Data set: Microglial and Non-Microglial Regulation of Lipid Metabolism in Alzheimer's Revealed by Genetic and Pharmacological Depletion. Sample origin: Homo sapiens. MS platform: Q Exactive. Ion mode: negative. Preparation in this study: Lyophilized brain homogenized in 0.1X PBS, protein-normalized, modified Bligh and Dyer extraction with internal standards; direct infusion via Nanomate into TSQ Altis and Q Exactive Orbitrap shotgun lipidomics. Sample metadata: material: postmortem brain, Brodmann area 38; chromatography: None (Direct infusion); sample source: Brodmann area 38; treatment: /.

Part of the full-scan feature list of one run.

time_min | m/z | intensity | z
2.27 | 793.932 | 3.9e4 | -
2.28 | 685.440 | 4.9e4 | -
2.28 | 791.549 | 3.8e4 | -
2.28 | 661.901 | 3.4e4 | -
2.29 | 701.435 | 5.7e4 | -
2.29 | 844.556 | 3.2e4 | -
2.33 | 769.496 | 4.4e4 | -
2.33 | 674.362 | 4.3e4 | -
2.33 | 560.951 | 3.8e4 | -
2.33 | 565.534 | 3.6e4 | -
2.33 | 758.491 | 3.3e4 | -
2.34 | 752.842 | 5.8e4 | -
2.34 | 754.533 | 5.0e4 | -
2.34 | 868.425 | 4.3e4 | -
2.34 | 973.829 | 3.4e4 | -
2.34 | 798.529 | 3.3e4 | -
2.34 | 993.918 | 3.0e4 | -
2.34 | 723.491 | 2.7e4 | -
2.35 | 761.487 | 5.6e4 | -
2.35 | 784.507 | 5.5e4 | -
2.39 | 592.358 | 5.5e4 | -
2.39 | 659.446 | 4.2e4 | -
2.39 | 812.392 | 3.7e4 | -
2.39 | 845.892 | 3.3e4 | -
2.39 | 843.928 | 3.2e4 | -
2.40 | 884.420 | 3.4e4 | -
2.40 | 603.317 | 2.7e4 | -
2.41 | 792.546 | 5.8e4 | -
2.41 | 894.882 | 5.6e4 | -
2.41 | 630.955 | 5.5e4 | -
2.41 | 562.914 | 4.4e4 | -
2.41 | 878.596 | 4.2e4 | -
2.41 | 681.467 | 4.0e4 | -
2.41 | 595.381 | 3.7e4 | -
2.41 | 761.988 | 3.7e4 | -
2.41 | 772.543 | 3.5e4 | -
2.41 | 742.437 | 3.5e4 | -
2.41 | 627.354 | 3.4e4 | -
2.41 | 980.559 | 3.4e4 | -
2.41 | 798.530 | 3.1e4 | -
